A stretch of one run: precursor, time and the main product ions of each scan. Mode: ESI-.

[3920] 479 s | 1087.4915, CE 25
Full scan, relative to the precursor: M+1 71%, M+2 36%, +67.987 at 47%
241.0105 ... 110
262.9925 ... 50
281.2472 ... 112
303.2309 ... 127
330.9780 ... 212
398.9659 ... 195
417.2417 ... 82
579.2901 ... 104
883.5284 ... 1000

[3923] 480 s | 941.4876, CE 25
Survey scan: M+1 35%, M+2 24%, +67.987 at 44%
152.9945 ... 88
222.9984 ... 84
241.0091 ... 126
281.2459 ... 122
303.2325 ... 225
409.6642 ... 85
417.2390 ... 115
805.4814 ... 189
866.0215 ... 74
873.4655 ... 151
883.5269 ... 1000

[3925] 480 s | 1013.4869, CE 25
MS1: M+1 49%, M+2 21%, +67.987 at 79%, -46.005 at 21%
154.9826 ... 88
226.0458 ... 91
236.9464 ... 140
254.9557 ... 122
261.1119 ... 93
289.2228 ... 93
398.9980 ... 394
417.0100 ... 1000
463.0330 ... 98
467.1500 ... 98
473.1986 ... 98
635.2497 ... 106
681.2540 ... 201
703.2375 ... 175

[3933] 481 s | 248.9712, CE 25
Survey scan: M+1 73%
112.9838 ... 500
180.9104 ... 115
248.9713 ... 1000

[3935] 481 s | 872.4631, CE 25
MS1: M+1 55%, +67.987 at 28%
119.1603 ... 41
152.9941 ... 159
255.2302 ... 219
262.0079 ... 50
303.2308 ... 100
391.2237 ... 262
413.9184 ... 55
439.2234 ... 42
518.2470 ... 240
566.2437 ... 76
717.4461 ... 115
804.4763 ... 1000
872.4583 ... 202

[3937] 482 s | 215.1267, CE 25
214.9692 ... 5
215.0079 ... 1000
215.0468 ... 6
215.0569 ... 9
215.1264 ... 6

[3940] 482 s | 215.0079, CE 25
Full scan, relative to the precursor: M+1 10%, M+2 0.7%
215.0079 ... 1000
215.0569 ... 9

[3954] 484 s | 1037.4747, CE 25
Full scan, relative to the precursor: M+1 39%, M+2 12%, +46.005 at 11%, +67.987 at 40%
110.0801 ... 45
112.9844 ... 49
150.0716 ... 42
166.8895 ... 58
216.1674 ... 43
241.0114 ... 97
255.2317 ... 60
259.1326 ... 47
279.2316 ... 84
330.9799 ... 148
391.2245 ... 79
398.9663 ... 129
553.2761 ... 98
715.3165 ... 43
833.5136 ... 1000

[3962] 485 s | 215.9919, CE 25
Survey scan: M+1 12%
144.0069 ... 21
215.9915 ... 1000

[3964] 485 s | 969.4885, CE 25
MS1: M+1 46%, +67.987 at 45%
241.0097 ... 123
255.2308 ... 115
279.2305 ... 144
391.2244 ... 110
553.2763 ... 105
833.5149 ... 1000

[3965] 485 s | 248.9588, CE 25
112.9838 ... 1000
180.9102 ... 206

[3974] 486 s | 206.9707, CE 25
118.9913 ... 138
161.0432 ... 46
162.9810 ... 1000
206.9709 ... 472

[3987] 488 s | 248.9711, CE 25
112.9838 ... 503
180.9104 ... 102
248.9714 ... 1000

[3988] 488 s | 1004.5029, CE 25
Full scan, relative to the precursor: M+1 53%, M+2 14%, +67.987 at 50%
112.9838 ... 1000
180.9716 ... 113
248.8985 ... 49
248.9576 ... 62

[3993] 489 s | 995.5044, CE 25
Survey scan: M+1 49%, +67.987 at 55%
102.9554 ... 215
110.9211 ... 55
112.9840 ... 63
168.0234 ... 43
241.0109 ... 118
251.0844 ... 47
279.2313 ... 112
281.2466 ... 178
417.2383 ... 110
579.2903 ... 86
859.5306 ... 1000

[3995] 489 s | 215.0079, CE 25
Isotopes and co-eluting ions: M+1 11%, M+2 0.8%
214.9583 ... 8
215.0079 ... 1000

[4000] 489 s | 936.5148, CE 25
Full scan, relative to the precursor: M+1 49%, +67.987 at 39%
112.9838 ... 1000
180.9711 ... 64

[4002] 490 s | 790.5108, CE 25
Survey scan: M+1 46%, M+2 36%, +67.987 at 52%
224.0677 ... 42
253.2155 ... 242
279.2310 ... 1000
303.2307 ... 402
740.5189 ... 368

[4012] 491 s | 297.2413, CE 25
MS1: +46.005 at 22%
83.1088 ... 17
297.2410 ... 1000

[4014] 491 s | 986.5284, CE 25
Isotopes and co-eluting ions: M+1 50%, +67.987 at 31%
112.9837 ... 1000
180.9711 ... 67

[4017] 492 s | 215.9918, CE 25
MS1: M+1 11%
144.0071 ... 23
215.9915 ... 1000

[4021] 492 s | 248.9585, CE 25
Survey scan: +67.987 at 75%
112.9838 ... 1000
180.9104 ... 172

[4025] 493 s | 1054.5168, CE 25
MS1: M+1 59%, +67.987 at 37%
110.9360 ... 40
112.9837 ... 1000
164.9476 ... 55
168.0449 ... 43
180.9709 ... 85
237.0223 ... 42
248.8987 ... 58
248.9590 ... 57
388.8593 ... 45
409.2400 ... 46

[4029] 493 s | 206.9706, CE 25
118.9912 ... 174
162.9810 ... 1000
206.9708 ... 448

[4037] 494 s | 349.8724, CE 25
89.2270 ... 24
97.8131 ... 27
110.9182 ... 28
126.9032 ... 92
231.6008 ... 27
349.8723 ... 1000

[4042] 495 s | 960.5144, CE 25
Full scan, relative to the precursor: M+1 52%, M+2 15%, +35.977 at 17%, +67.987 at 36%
112.9838 ... 1000
180.9709 ... 62

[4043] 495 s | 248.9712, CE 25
112.9838 ... 466
180.9105 ... 88
248.9713 ... 1000

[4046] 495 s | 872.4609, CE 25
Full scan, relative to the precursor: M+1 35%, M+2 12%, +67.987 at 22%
110.9139 ... 43
112.9833 ... 60
253.2146 ... 317
255.2304 ... 41
259.2406 ... 54
303.2308 ... 1000
303.2700 ... 54
391.2238 ... 50
450.2574 ... 63
736.4893 ... 599
804.4729 ... 215

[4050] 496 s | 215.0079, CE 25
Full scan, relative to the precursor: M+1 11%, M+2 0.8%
214.9590 ... 7
215.0078 ... 1000
215.0562 ... 8
215.1266 ... 5

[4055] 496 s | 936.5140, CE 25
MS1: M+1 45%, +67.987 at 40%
112.9838 ... 1000
180.9712 ... 78
868.4432 ... 49

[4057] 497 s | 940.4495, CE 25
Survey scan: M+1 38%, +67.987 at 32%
97.9558 ... 82
110.9258 ... 91
112.9841 ... 433
126.8345 ... 82
157.0079 ... 96
253.2147 ... 369
258.7600 ... 99
303.2308 ... 1000
310.9345 ... 101
736.4890 ... 798
804.4749 ... 269

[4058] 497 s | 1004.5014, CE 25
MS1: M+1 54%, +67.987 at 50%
112.9838 ... 1000
180.9711 ... 127
248.9585 ... 53
252.7735 ... 44
713.1681 ... 50

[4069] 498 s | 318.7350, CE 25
138.9049 ... 11
153.0946 ... 12
290.6954 ... 11
318.7349 ... 1000

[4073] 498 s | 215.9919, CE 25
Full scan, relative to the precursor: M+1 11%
144.0072 ... 24
157.8619 ... 6
215.9919 ... 1000

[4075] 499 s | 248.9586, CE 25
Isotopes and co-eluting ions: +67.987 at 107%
112.9838 ... 1000
180.9103 ... 219

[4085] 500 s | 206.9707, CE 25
118.9912 ... 175
162.9810 ... 1000
206.9708 ... 455

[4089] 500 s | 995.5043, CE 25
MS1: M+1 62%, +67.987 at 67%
241.0093 ... 156
255.2307 ... 149
305.2468 ... 137
391.2220 ... 142
553.2733 ... 73
566.5192 ... 42
701.5115 ... 41
859.5304 ... 1000
992.0305 ... 41

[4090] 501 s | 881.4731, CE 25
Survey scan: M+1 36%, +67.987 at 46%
112.9846 ... 53
144.1406 ... 54
152.9949 ... 54
255.2319 ... 249
279.2304 ... 656
625.3182 ... 50
670.9322 ... 53
745.4977 ... 1000

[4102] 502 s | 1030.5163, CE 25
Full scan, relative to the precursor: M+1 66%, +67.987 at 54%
112.9838 ... 1000
180.9711 ... 101
229.2095 ... 42
248.9586 ... 64

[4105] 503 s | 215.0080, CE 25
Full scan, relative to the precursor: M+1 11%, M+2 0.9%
214.9580 ... 8
215.0078 ... 1000
215.0557 ... 6
215.1272 ... 5

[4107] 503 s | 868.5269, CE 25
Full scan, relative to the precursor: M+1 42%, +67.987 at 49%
110.9294 ... 64
112.9838 ... 1000
148.9933 ... 43
282.8969 ... 41
437.8439 ... 43
457.2116 ... 50
631.7256 ... 45
644.0548 ... 40

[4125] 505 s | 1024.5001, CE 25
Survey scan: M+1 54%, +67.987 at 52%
146.9592 ... 134
174.9542 ... 1000
242.9415 ... 89

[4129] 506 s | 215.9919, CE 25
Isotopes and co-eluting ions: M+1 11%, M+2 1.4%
144.0071 ... 22
215.9913 ... 1000

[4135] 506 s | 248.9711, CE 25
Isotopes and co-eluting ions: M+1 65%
112.9838 ... 696
180.9105 ... 134
248.9713 ... 1000

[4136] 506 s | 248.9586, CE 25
112.9838 ... 1000
180.9104 ... 211

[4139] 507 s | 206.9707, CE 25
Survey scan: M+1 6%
118.9913 ... 154
162.9809 ... 1000
206.9709 ... 467

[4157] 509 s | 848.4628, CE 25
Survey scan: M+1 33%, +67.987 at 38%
88.0313 ... 50
112.9840 ... 71
253.2150 ... 336
279.2307 ... 1000
303.2320 ... 85
712.4867 ... 683
722.4525 ... 62
780.4689 ... 113

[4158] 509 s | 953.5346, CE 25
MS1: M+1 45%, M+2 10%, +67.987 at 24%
102.9549 ... 135
109.1112 ... 72
112.9833 ... 119
165.0157 ... 80
185.9753 ... 80
241.0091 ... 91
305.2454 ... 143
341.7843 ... 93
417.2396 ... 118
885.5493 ... 1000

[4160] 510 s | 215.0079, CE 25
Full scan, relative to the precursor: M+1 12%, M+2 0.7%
214.9590 ... 5
215.0078 ... 1000
215.0468 ... 6
215.0568 ... 9
215.1269 ... 6

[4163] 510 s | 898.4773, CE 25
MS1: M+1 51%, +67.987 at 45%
112.9841 ... 105
117.0564 ... 45
152.9935 ... 52
241.0097 ... 68
259.2406 ... 47
279.2317 ... 325
303.2305 ... 1000
424.4684 ... 51
476.2730 ... 59
762.5035 ... 615
830.4908 ... 182

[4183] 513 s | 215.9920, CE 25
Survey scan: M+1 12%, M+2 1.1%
144.0071 ... 23
215.9917 ... 1000

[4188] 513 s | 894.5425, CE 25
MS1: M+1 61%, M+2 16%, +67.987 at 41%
75.4388 ... 50
110.9235 ... 46
112.9838 ... 1000
117.4992 ... 47
210.5579 ... 56
301.5433 ... 210

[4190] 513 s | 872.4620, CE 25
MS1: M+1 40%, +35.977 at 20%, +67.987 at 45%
112.9837 ... 109
255.2314 ... 504
257.2260 ... 162
269.2459 ... 102
301.2152 ... 1000
303.2313 ... 190
452.2732 ... 100
736.4884 ... 876
804.4736 ... 171

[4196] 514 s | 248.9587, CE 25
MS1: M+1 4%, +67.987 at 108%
112.9838 ... 1000
180.9106 ... 200

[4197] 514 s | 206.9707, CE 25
118.9914 ... 160
161.0436 ... 47
162.9810 ... 1000
206.9708 ... 458

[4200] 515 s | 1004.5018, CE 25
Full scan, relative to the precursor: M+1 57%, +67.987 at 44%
112.9838 ... 1000
180.9710 ... 119
248.9591 ... 74
868.4880 ... 43

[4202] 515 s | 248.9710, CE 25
112.9839 ... 788
180.9105 ... 152
248.9713 ... 1000

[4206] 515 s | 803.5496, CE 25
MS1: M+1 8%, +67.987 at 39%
168.0335 ... 89
183.8237 ... 82
187.8035 ... 80
193.1501 ... 83
255.2318 ... 330
256.2348 ... 312
257.2379 ... 101
277.2146 ... 667
278.2184 ... 1000
279.2228 ... 508
280.2261 ... 139
293.0014 ... 77
294.2323 ... 76
507.9093 ... 95
742.5228 ... 130
743.5296 ... 870

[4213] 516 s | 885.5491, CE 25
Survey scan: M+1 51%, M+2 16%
110.9258 ... 66
121.8542 ... 69
128.9570 ... 91
129.9742 ... 164
152.9934 ... 117
168.0332 ... 63
222.9994 ... 93
233.8056 ... 64
241.0095 ... 354
276.7237 ... 71
281.2455 ... 273
283.2640 ... 75
305.2458 ... 210
417.2343 ... 102
469.2479 ... 80
579.2917 ... 93
807.3060 ... 98
885.5455 ... 1000

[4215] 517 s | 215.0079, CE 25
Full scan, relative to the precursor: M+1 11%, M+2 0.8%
214.9594 ... 6
214.9690 ... 5
215.0078 ... 1000
215.0469 ... 5
215.0569 ... 8
215.1266 ... 7

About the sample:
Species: Mus musculus
Mass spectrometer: Thermo Q Exactive Plus Orbitrap
This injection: treatment: normal diet; time: 16 weeks; method: negative mode, reversed phase C18; material: liver; genotype: wild type; chromatography: Reversed phase; ACQUITY UPLC CSH C18 (100 x 2.1mm,1.7um)
Study: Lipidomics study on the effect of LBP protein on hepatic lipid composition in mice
